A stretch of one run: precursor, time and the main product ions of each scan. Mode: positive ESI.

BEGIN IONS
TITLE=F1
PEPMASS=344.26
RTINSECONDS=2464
344.26 100
123.09 34
302.09 34
298.26 33
310.54 31
109.10 26
242.28 24
193.39 22
260.44 20
236.06 20
240.26 20
327.23 20
240.29 19
344.33 19
301.19 18
184.08 16
342.23 16
86.18 15
343.92 12
341.36 11
342.72 8
END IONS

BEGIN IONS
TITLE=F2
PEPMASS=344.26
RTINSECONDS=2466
344.26 100
310.81 20
327.23 20
124.37 20
342.36 19
342.29 17
241.29 17
154.88 17
298.26 16
107.79 16
299.21 16
299.26 15
342.22 15
274.22 14
121.10 14
95.53 13
301.27 13
328.24 13
240.27 13
127.15 12
330.17 10
101.06 8
294.07 6
155.54 6
END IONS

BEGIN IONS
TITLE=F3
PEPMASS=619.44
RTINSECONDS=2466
619.44 100
617.45 26
616.16 17
558.50 15
339.20 15
174.12 14
225.11 14
262.26 13
531.35 13
619.51 13
176.13 13
263.26 13
181.03 13
578.39 13
572.58 12
531.41 12
392.31 11
619.37 11
254.24 11
264.30 11
294.30 11
578.88 11
617.54 11
617.49 11
582.32 10
265.27 10
481.31 10
381.41 9
END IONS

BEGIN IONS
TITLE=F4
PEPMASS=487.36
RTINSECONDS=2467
487.35 100
487.26 50
306.82 42
487.70 39
485.38 38
487.31 37
411.80 35
285.68 33
295.28 30
431.35 28
487.15 25
446.28 22
63.54 21
329.43 20
400.21 20
487.09 17
204.43 11
110.18 6
132.73 6
END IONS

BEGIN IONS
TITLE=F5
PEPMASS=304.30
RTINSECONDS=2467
304.30 100
212.23 33
115.45 20
225.04 20
304.15 20
235.01 19
230.32 17
302.26 16
168.77 14
95.67 12
276.14 12
120.50 11
288.15 10
214.69 9
269.21 7
262.56 5
113.81 2
231.62 2
END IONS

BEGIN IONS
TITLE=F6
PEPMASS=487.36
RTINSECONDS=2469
487.35 100
485.34 37
156.13 34
485.31 31
484.35 27
321.17 23
226.04 22
446.28 22
487.29 22
427.24 20
441.17 20
485.15 20
312.27 18
157.94 17
321.20 17
485.41 16
484.49 15
485.26 14
426.19 13
323.06 10
343.92 7
160.54 4
196.73 4
322.63 4
END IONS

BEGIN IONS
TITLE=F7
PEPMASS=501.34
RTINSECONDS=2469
501.34 100
387.30 47
164.11 46
457.37 39
149.08 37
432.22 36
175.15 35
403.29 35
430.34 35
499.35 32
441.34 31
211.03 30
435.23 29
411.09 28
413.19 28
432.33 27
501.65 27
159.12 27
367.25 27
435.19 27
455.31 26
456.36 26
486.32 20
486.35 20
501.18 19
498.34 19
501.70 16
499.23 15
END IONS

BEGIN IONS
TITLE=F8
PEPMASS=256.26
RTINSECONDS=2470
256.26 100
90.55 21
212.01 21
238.22 21
111.07 19
149.14 17
254.11 17
254.17 17
167.05 16
220.21 16
219.01 15
254.67 15
169.90 13
147.64 10
256.37 8
END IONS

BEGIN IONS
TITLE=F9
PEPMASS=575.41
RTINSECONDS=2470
575.41 100
573.86 29
357.27 27
438.25 27
347.93 25
573.46 23
508.27 22
575.32 22
299.20 21
573.38 19
452.31 18
542.76 18
461.06 18
473.32 17
342.29 16
354.21 16
443.28 16
575.49 16
251.08 16
575.65 15
572.87 14
573.30 14
573.53 14
295.32 13
573.64 13
573.75 12
528.67 11
575.55 11
END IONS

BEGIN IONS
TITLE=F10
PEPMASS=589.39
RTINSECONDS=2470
589.38 100
589.46 32
227.19 21
267.84 21
543.40 20
443.27 20
587.26 17
186.05 16
460.42 16
572.36 16
534.08 16
453.16 15
374.18 15
589.50 15
589.54 15
587.43 14
361.62 13
192.55 13
587.38 13
511.37 12
582.88 12
587.50 12
483.55 11
566.25 11
587.58 10
71.12 3
119.50 3
203.08 3
END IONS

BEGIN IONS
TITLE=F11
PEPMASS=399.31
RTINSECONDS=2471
399.31 100
397.32 55
243.17 35
174.14 30
300.58 30
300.35 28
281.17 28
357.16 27
395.23 26
145.10 25
397.25 24
234.89 24
257.19 24
309.26 23
397.14 19
339.24 19
396.22 17
321.69 17
395.37 16
266.00 15
272.75 15
399.55 15
132.10 13
381.83 13
399.15 13
67.62 11
399.02 10
350.04 9
END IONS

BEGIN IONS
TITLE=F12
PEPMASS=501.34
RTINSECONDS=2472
501.34 100
499.37 40
487.09 20
116.03 18
430.32 17
498.35 16
455.33 16
427.31 15
435.17 15
332.31 15
454.31 15
159.11 14
499.58 13
501.24 13
211.27 12
463.18 12
412.30 12
252.27 12
499.31 12
199.93 11
499.10 10
501.58 8
278.85 8
186.14 5
499.25 5
501.47 4
115.80 4
501.17 4
END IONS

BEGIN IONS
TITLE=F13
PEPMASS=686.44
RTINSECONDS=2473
686.45 100
547.48 29
503.38 23
433.27 23
323.11 22
686.67 22
262.69 21
627.77 20
666.27 19
184.08 19
311.27 18
548.50 18
549.39 17
616.58 16
405.23 16
683.61 16
237.23 15
683.44 15
686.82 15
353.27 15
542.46 15
628.37 15
615.23 14
543.39 14
619.39 14
684.47 14
265.95 13
337.27 13
END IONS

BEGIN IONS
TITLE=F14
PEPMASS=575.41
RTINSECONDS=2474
575.41 100
575.35 21
573.38 16
185.16 15
146.98 13
348.26 13
213.10 12
575.29 12
167.98 11
438.26 10
487.37 9
573.44 9
390.25 8
487.33 8
516.36 8
575.56 8
349.16 7
371.16 7
373.16 7
443.28 7
573.30 6
572.41 6
380.27 6
410.75 6
431.23 6
251.95 4
417.06 4
END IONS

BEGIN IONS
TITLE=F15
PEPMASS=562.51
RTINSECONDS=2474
562.53 100
560.37 76
562.51 73
562.40 57
560.38 55
559.36 51
506.96 46
249.11 45
142.07 40
327.75 39
559.44 37
292.23 37
282.27 35
147.12 32
412.31 31
546.51 31
501.40 30
559.49 30
474.20 29
264.91 27
543.39 27
474.25 27
508.25 27
260.16 25
482.38 25
559.39 25
417.30 24
210.19 23
END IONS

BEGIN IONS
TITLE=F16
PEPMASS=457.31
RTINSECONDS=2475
457.32 100
166.12 36
124.08 27
435.84 27
381.30 26
166.14 25
392.20 24
411.31 24
261.14 23
412.30 23
271.32 22
111.01 20
436.40 20
454.28 20
455.33 20
413.26 20
235.05 19
397.28 19
156.84 19
315.01 19
149.09 18
455.22 18
455.38 16
417.21 15
457.19 11
393.27 11
374.76 10
401.27 10
END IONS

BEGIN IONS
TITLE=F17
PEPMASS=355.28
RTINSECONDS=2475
355.28 100
353.26 54
264.27 43
339.35 30
135.11 27
142.12 26
355.33 25
111.08 25
137.13 25
293.27 25
338.34 24
184.18 23
300.80 22
321.77 22
212.21 20
353.16 20
101.70 19
313.29 16
323.32 15
352.51 15
101.77 14
170.91 14
303.68 10
331.30 9
171.20 8
311.83 8
END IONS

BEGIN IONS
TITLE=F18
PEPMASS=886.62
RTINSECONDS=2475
886.62 100
703.56 76
146.98 66
704.56 52
700.54 46
884.54 46
882.59 45
184.07 44
630.48 42
505.23 41
883.62 39
699.49 38
356.60 38
719.48 37
823.52 37
845.58 37
886.56 37
884.61 36
468.25 35
202.97 35
262.05 35
702.53 34
827.55 33
629.49 32
883.12 32
497.32 31
537.41 31
700.65 31
END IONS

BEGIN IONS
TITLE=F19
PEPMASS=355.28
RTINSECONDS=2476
338.34 100
355.28 98
353.27 92
339.34 37
141.16 28
264.26 23
355.34 23
339.37 23
322.34 21
191.96 21
355.23 21
132.75 20
182.61 20
226.22 20
303.31 19
321.32 19
184.07 17
237.21 17
340.48 17
142.12 17
169.09 17
240.04 17
266.87 17
284.25 17
135.71 16
282.28 16
86.33 16
340.36 15
END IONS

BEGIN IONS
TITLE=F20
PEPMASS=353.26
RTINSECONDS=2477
353.27 100
338.35 56
340.54 26
343.28 25
124.99 23
125.11 22
180.64 21
276.11 20
225.86 19
332.30 19
63.40 18
254.26 18
261.24 18
328.92 18
117.72 17
351.17 17
253.21 16
264.11 16
291.30 16
331.29 16
183.11 14
317.28 14
244.95 13
156.14 13
201.84 13
264.27 13
321.31 13
137.62 12
END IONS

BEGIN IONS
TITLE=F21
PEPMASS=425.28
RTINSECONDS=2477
425.29 100
185.11 18
177.14 17
425.39 15
337.40 14
390.34 14
422.33 14
423.18 14
185.20 13
288.23 12
423.22 12
425.16 12
423.38 11
384.36 11
69.20 11
409.38 11
422.26 11
296.19 10
420.03 9
417.71 2
END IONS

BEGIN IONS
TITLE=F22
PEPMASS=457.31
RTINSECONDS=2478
457.31 100
393.26 66
344.71 30
151.15 29
359.11 29
455.19 28
455.75 27
455.30 26
393.23 25
457.26 25
310.84 24
176.03 22
455.34 20
448.02 19
354.04 18
146.02 17
454.40 17
454.44 16
455.38 16
456.92 13
291.54 12
438.01 10
394.39 9
457.35 7
113.00 6
457.47 4
END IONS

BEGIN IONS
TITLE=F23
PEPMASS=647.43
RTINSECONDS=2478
647.43 100
645.49 61
647.48 53
355.27 50
263.26 47
645.52 42
614.58 41
319.19 39
251.25 38
287.19 36
628.62 36
262.25 35
582.46 34
608.35 33
647.10 32
574.50 32
339.33 31
314.37 30
511.30 30
628.58 30
505.43 29
645.45 28
647.53 28
643.53 26
264.27 25
641.49 25
446.23 24
644.51 24
END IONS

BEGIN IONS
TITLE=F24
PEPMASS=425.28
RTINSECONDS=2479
425.29 100
423.21 34
423.34 31
215.08 23
315.13 21
398.47 20
362.29 19
379.36 18
423.27 18
412.70 17
191.94 17
163.61 16
199.30 15
422.38 15
323.38 14
106.48 14
189.17 13
425.23 13
149.13 10
271.14 7
423.09 7
96.19 3
402.45 3
END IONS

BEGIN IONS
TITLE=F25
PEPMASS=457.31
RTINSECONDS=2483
457.31 100
393.26 24
455.25 16
413.19 15
455.33 15
277.13 14
235.04 13
399.24 13
457.40 13
176.02 12
231.14 12
413.27 12
201.09 12
313.07 12
374.30 12
393.21 12
229.11 11
424.65 11
184.14 10
299.11 10
436.40 10
457.38 9
453.34 9
367.21 9
368.25 9
313.22 8
455.43 8
158.02 7
END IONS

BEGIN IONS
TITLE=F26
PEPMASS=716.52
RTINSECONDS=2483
184.07 100
575.50 88
577.51 63
716.52 44
578.52 34
185.07 23
714.50 21
576.50 21
239.24 21
574.49 20
339.29 19
135.11 18
573.49 18
706.56 16
100.97 16
125.21 16
111.37 15
312.32 15
151.15 15
244.53 14
111.11 14
313.27 14
176.35 14
265.25 13
166.06 13
266.26 13
645.53 13
165.16 13
END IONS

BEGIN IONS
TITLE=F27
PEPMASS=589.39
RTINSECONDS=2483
589.39 100
589.43 30
555.38 25
589.28 22
443.13 21
587.49 21
542.54 17
184.08 17
587.62 15
587.54 14
543.40 13
549.23 13
587.43 13
298.30 12
587.39 12
406.31 12
339.27 11
553.46 11
589.25 11
589.52 11
547.81 9
587.28 9
586.39 8
353.26 4
96.24 3
END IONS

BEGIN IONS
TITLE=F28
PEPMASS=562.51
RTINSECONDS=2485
562.52 100
560.38 90
559.39 83
150.10 61
433.27 61
562.41 61
361.19 45
461.36 43
393.69 42
446.40 40
534.45 40
562.25 40
562.59 40
376.42 39
562.32 39
560.15 36
249.15 35
493.47 34
549.17 34
164.09 31
504.26 31
560.51 28
559.49 27
347.20 26
437.25 26
503.31 26
431.23 25
505.26 25
END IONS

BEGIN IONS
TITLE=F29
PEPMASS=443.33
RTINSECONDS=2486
443.33 100
441.31 30
441.27 23
151.04 22
397.35 20
441.34 20
443.28 20
271.20 19
219.16 19
322.15 19
164.15 18
406.00 18
141.09 16
226.13 16
441.34 16
440.83 15
149.42 15
219.12 15
244.17 14
440.17 14
317.72 11
402.20 11
275.38 11
443.12 11
314.27 9
329.93 6
289.43 4
END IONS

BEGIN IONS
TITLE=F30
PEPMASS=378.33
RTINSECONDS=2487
378.33 100
376.31 34
141.09 25
184.07 21
195.13 21
373.04 19
376.25 19
196.12 18
71.00 18
378.11 14
371.73 12
378.59 7
END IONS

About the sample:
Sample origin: Mus musculus
Instrument: maXis
Material: intestine
Title: Autism MIA mouse model 20140808
